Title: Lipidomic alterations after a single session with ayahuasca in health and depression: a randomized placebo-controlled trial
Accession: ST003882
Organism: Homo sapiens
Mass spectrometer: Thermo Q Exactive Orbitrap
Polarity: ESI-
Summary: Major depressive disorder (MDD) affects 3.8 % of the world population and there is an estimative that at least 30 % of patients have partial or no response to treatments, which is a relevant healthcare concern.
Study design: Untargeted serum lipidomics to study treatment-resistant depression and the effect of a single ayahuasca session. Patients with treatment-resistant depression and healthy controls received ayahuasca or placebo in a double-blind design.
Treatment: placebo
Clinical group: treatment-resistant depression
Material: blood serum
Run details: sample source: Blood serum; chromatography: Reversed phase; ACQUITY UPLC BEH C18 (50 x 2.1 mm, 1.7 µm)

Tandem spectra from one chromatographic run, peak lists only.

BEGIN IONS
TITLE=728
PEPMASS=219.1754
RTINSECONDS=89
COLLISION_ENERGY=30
219.1753 100
59.0138 14
174.9925 4
154.9474 2
217.0023 2
172.9580 2
175.9960 1
60.0170 1
61.9881 1
135.0298 1
112.9857 1
156.9442 1
END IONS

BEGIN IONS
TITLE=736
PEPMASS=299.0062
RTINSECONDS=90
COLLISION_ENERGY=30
59.0138 100
217.0029 38
297.2439 13
174.9922 9
239.0600 6
297.1530 6
218.0073 3
61.9883 3
232.9255 2
149.0100 2
200.9459 2
154.9478 2
60.0172 2
82.9543 2
240.0630 2
217.0240 1
254.9066 1
91.9186 1
87.0089 1
END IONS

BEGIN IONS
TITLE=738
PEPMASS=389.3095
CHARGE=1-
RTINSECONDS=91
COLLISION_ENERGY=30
59.0138 100
61.9883 10
299.0259 9
282.9940 4
274.8810 4
141.0171 4
292.8918 4
232.9238 3
60.0172 2
127.0012 2
208.9768 2
330.8919 2
87.0087 2
280.3048 1
173.8226 1
283.9963 1
328.9969 1
57.0345 1
366.0487 1
103.9706 1
99.0456 1
60.9139 1
END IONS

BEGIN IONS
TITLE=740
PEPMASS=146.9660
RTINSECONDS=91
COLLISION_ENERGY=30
61.9883 100
END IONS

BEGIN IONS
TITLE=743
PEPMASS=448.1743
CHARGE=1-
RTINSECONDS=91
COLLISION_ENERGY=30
61.9883 100
59.0138 3
412.8250 2
299.0280 1
END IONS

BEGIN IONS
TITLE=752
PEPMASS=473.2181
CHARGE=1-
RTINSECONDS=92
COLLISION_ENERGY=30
59.0138 100
392.8503 4
84.9512 3
60.0172 3
133.0658 2
85.0296 2
61.9883 2
413.1991 1
279.1253 1
END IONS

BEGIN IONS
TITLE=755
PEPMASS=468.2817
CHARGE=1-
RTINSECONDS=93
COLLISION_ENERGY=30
61.9883 100
82.9542 46
59.0138 36
370.8682 5
406.2884 4
407.2845 4
141.0174 2
389.2580 2
292.8931 2
80.9170 2
60.0172 1
274.8818 1
END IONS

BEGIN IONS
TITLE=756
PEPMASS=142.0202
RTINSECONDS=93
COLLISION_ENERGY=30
59.0138 100
60.0171 3
END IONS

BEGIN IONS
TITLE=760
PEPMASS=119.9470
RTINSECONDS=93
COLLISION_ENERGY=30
61.9883 100
59.0138 18
93.0345 5
119.9470 3
118.0411 1
END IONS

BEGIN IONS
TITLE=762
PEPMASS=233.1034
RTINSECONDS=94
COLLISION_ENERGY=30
214.9140 100
172.9578 34
154.9473 32
233.1036 26
215.9135 17
217.0719 15
216.9108 9
149.0094 9
155.9469 5
173.9576 4
218.0733 3
174.9546 2
61.9880 2
76.9699 2
156.9434 2
59.0136 2
196.9028 1
END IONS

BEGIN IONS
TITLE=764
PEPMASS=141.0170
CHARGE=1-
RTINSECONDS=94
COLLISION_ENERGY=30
59.0138 100
60.0172 2
END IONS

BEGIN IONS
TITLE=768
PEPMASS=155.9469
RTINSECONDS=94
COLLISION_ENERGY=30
59.0138 100
155.9470 3
60.0173 1
END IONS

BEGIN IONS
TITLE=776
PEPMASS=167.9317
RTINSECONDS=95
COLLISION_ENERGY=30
82.9542 100
61.9883 79
84.9512 12
149.0095 8
125.0972 8
76.9700 8
150.9886 4
167.9315 4
94.9806 3
166.0513 2
153.0069 2
END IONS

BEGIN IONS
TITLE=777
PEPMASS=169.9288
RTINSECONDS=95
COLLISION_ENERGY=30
61.9883 100
82.9542 75
84.9512 74
125.0971 14
169.9290 4
89.0244 4
127.1126 3
153.0921 3
150.9888 2
111.0815 2
153.0066 2
167.9314 2
127.0765 1
126.1005 1
59.0139 1
168.0193 1
76.9700 1
END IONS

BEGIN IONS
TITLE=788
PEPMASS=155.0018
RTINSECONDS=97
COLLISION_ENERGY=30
59.0138 100
60.0172 2
94.9806 1
END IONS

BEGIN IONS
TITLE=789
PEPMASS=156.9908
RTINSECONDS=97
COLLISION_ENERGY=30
59.0138 100
154.9473 12
60.0171 4
115.9210 1
END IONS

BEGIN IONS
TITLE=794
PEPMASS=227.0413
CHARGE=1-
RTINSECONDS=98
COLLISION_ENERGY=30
59.0138 100
225.1859 5
167.0202 4
60.0172 2
END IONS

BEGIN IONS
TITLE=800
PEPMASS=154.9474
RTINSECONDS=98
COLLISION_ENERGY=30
59.0138 100
154.9474 55
94.9806 3
60.0171 3
END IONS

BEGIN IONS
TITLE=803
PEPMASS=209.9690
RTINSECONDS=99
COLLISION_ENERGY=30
124.9914 100
61.9883 13
96.9601 10
167.0198 9
154.9473 8
172.9575 7
59.0138 7
127.0014 6
167.1442 3
126.9870 3
125.9952 3
129.0561 3
129.0917 2
174.9536 2
208.0970 2
141.0170 2
176.0889 2
78.0229 2
171.8925 1
91.9146 1
156.9448 1
END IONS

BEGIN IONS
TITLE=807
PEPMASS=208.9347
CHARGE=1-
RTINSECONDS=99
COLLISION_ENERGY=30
124.9914 100
61.9883 12
96.9601 10
167.0199 8
172.9575 6
59.0139 6
127.0011 5
154.9472 5
207.0118 4
149.0094 3
208.9347 2
141.0173 1
76.9699 1
79.9570 1
121.0674 1
56.9729 1
END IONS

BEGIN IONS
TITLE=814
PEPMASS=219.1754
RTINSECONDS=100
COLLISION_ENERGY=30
219.1753 100
59.0138 15
174.9924 4
217.0029 3
172.9577 2
154.9474 2
60.0172 1
175.9958 1
178.9847 1
61.9882 1
146.0817 1
156.9434 1
112.9856 1
END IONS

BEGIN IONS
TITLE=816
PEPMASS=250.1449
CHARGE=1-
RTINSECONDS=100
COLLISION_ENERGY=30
250.1448 100
232.9245 10
248.0800 3
214.9142 2
61.9882 2
247.9630 1
74.9538 1
END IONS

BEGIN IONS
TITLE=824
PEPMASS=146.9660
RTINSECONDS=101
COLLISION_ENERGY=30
61.9883 100
146.9661 1
END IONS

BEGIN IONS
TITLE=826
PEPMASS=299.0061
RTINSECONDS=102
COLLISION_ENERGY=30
59.0138 100
217.0029 45
297.2436 15
174.9927 12
297.1531 10
239.0599 6
218.0067 4
61.9882 4
82.9541 4
232.9250 3
149.0096 2
238.9335 2
217.0360 2
60.0170 2
154.9472 1
240.0603 1
125.0974 1
87.0087 1
END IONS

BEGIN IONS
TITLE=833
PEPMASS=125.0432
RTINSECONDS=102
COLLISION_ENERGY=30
59.0138 100
96.9601 65
68.9957 3
60.0172 2
125.0435 1
83.0327 1
79.9575 1
123.0560 1
94.0301 1
END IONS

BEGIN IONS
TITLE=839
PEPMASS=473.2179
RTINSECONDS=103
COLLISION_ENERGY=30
59.0138 100
392.8513 32
61.9883 18
82.9541 6
314.8727 5
374.8412 5
378.8670 5
456.8445 5
354.8636 3
396.8708 3
91.9180 2
114.0640 2
145.8954 2
87.0085 2
74.0996 2
END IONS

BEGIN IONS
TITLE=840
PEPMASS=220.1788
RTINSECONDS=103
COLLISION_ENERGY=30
220.1787 100
59.0138 50
172.9583 10
154.9473 8
123.9018 7
61.9882 4
178.9851 3
156.9440 3
87.0088 2
173.9582 2
END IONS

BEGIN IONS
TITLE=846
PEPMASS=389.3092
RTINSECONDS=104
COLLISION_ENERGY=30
59.0138 100
61.9883 8
299.0265 5
141.0172 3
354.8211 2
60.0172 2
282.9965 2
208.9769 2
370.8687 2
300.0272 2
292.8911 2
232.9249 2
334.9367 2
313.1938 2
371.8700 1
367.1279 1
182.1790 1
197.1910 1
79.9169 1
END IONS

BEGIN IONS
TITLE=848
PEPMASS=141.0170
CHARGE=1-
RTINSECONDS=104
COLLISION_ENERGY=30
59.0138 100
60.0172 3
END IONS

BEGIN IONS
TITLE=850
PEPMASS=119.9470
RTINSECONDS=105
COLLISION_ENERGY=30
61.9883 100
59.0138 22
93.0346 5
119.9470 3
118.0412 2
END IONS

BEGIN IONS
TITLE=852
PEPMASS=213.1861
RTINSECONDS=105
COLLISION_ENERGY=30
154.9473 100
213.1859 21
172.9578 17
196.9942 10
114.9362 4
125.0971 2
211.1336 1
59.0137 1
197.9922 1
END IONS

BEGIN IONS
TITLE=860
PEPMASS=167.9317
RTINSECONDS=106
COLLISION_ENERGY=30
82.9542 100
61.9883 73
84.9512 11
76.9701 7
149.0093 7
125.0973 7
167.9316 4
150.9887 3
94.9806 3
166.0508 2
153.0066 2
END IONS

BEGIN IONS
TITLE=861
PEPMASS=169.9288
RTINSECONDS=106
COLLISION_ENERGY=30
61.9883 100
82.9541 77
84.9512 75
125.0971 12
153.0919 3
89.0245 3
167.9315 3
169.9286 2
127.1129 2
150.9887 2
76.9701 2
153.0069 2
111.0816 2
127.0762 1
59.0138 1
63.9926 1
151.0064 1
END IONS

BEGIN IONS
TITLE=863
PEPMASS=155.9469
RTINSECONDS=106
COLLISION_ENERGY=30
59.0138 100
155.9469 3
60.0171 1
113.0606 1
END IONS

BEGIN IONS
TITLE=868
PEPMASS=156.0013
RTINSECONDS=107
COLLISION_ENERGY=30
59.0138 100
60.0172 1
94.9806 1
END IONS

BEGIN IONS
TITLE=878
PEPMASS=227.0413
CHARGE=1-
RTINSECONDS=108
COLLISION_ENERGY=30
59.0138 100
167.0200 4
60.0171 3
END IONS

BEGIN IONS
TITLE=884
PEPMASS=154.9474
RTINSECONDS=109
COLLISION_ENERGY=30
59.0138 100
154.9473 47
60.0171 3
94.9810 2
END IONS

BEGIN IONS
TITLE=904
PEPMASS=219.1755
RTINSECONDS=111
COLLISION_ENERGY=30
219.1753 100
59.0138 15
174.9926 5
217.0025 3
172.9584 2
154.9467 1
60.0171 1
175.9963 1
61.9883 1
178.9848 1
156.9437 1
END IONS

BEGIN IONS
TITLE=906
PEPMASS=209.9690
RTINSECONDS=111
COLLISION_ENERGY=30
124.9914 100
96.9601 12
61.9883 10
127.0017 8
59.0138 7
167.0199 7
154.9475 6
172.9580 5
126.9871 3
125.9954 2
174.9539 2
129.0917 2
167.1440 2
129.0560 1
79.9572 1
82.9445 1
89.9299 1
END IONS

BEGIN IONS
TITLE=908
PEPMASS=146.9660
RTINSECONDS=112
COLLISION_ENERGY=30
61.9883 100
146.9661 1
END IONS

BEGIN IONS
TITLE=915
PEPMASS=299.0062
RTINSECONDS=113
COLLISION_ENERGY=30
59.0138 100
217.0028 68
174.9927 16
297.2441 8
297.1524 7
239.0596 6
218.0062 5
149.0096 3
232.9251 3
154.9472 2
60.0170 2
87.0088 2
297.2784 2
61.9882 2
219.0699 2
240.0606 1
257.7167 1
200.9449 1
254.9061 1
91.9142 1
END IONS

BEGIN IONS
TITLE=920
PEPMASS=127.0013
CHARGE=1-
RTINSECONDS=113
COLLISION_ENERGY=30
59.0138 100
96.9601 6
124.9915 4
83.0503 3
60.0171 3
68.9957 1
END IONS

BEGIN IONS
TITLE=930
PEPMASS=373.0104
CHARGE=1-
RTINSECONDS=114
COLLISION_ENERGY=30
127.0012 100
141.0169 79
59.0138 40
314.8725 10
274.8806 6
292.8914 6
128.0047 4
370.8693 4
209.0045 4
142.0200 3
83.0503 3
254.9076 3
194.9397 3
61.9883 2
332.8842 2
232.9241 2
276.9431 2
87.0088 2
127.9961 1
223.0194 1
256.1125 1
60.0171 1
END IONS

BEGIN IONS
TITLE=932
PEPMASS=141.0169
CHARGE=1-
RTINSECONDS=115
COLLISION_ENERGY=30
59.0138 100
60.0172 3
END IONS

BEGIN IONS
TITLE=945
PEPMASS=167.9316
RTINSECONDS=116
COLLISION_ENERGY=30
82.9542 100
61.9883 79
84.9512 11
76.9701 11
149.0095 11
125.0971 11
150.9888 6
83.0250 5
166.0508 4
94.9807 4
167.9319 4
153.0065 3
150.0094 1
END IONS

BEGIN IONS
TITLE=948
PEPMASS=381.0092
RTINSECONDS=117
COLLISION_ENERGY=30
217.0030 100
59.0138 45
174.9922 14
218.0053 7
61.9884 7
254.9068 6
299.2591 3
277.1805 3
232.9247 3
297.1534 3
274.8795 2
200.9453 2
283.2634 2
356.3833 2
297.2424 1
281.7378 1
124.9608 1
53.8952 1
END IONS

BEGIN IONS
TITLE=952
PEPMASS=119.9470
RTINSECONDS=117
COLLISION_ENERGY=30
61.9883 100
59.0138 14
93.0346 4
119.9470 3
118.0411 2
END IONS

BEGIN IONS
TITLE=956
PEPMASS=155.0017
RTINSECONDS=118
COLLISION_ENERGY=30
59.0138 100
60.0172 3
73.0295 2
94.9807 2
END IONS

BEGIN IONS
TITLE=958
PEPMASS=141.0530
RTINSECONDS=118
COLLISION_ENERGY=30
59.0138 100
60.0171 3
END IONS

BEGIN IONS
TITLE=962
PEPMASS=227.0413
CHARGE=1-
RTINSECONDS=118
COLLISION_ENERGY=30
59.0138 100
167.0197 4
60.0171 2
61.9883 1
END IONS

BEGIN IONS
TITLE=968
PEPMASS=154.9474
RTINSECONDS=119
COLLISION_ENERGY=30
59.0138 100
154.9473 49
60.0172 3
94.9805 2
73.0294 1
113.0606 1
END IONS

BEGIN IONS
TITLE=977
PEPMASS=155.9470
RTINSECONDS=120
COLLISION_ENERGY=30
59.0138 100
155.9466 3
60.0172 2
113.0609 1
END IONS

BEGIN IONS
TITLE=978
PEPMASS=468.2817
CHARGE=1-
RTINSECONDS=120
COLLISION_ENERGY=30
61.9883 100
59.0138 46
141.0171 6
406.2890 5
370.8663 5
407.2843 4
60.0172 3
389.2580 3
292.8933 2
408.2760 1
END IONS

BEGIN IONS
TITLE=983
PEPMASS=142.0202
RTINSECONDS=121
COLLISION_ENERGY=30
59.0138 100
60.0172 3
END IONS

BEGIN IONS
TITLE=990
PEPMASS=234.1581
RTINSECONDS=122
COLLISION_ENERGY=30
214.9141 100
61.9883 41
154.9472 35
172.9579 32
234.1581 31
215.9136 21
216.9109 15
155.9468 4
173.9574 4
174.9546 4
156.9439 3
59.0137 2
76.9700 2
196.9029 1
END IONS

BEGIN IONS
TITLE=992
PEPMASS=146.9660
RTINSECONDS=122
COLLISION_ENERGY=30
61.9883 100
END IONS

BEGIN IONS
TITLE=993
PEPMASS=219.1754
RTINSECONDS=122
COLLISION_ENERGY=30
219.1753 100
59.0138 14
174.9923 4
172.9575 2
217.0034 2
154.9470 2
60.0170 1
175.9960 1
61.9882 1
178.9853 1
156.9438 1
END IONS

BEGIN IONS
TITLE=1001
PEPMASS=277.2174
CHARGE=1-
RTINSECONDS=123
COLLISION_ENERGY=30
277.2173 100
61.9883 29
194.9403 9
176.9292 8
59.0139 5
232.9245 3
234.9216 2
233.9241 2
154.9475 1
195.9394 1
216.9110 1
59.0163 1
177.9276 1
97.0661 1
124.1358 1
67.0930 1
65.0387 1
END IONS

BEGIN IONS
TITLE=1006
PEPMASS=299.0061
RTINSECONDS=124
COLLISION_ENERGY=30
59.0138 100
217.0029 52
174.9926 14
297.2432 9
297.1543 9
239.0600 5
232.9248 4
218.0063 3
61.9882 3
82.9541 3
154.9477 3
200.9451 2
87.0086 2
60.0171 2
217.0378 1
91.9158 1
149.0097 1
84.9513 1
214.9159 1
END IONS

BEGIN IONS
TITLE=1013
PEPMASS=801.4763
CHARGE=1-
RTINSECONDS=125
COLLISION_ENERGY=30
59.0138 100
227.1291 20
455.2639 7
117.0922 4
228.1323 3
395.2201 2
60.0171 2
109.0299 2
83.0501 2
245.1385 2
91.9144 1
279.2341 1
176.9868 1
456.2626 1
69.0602 1
END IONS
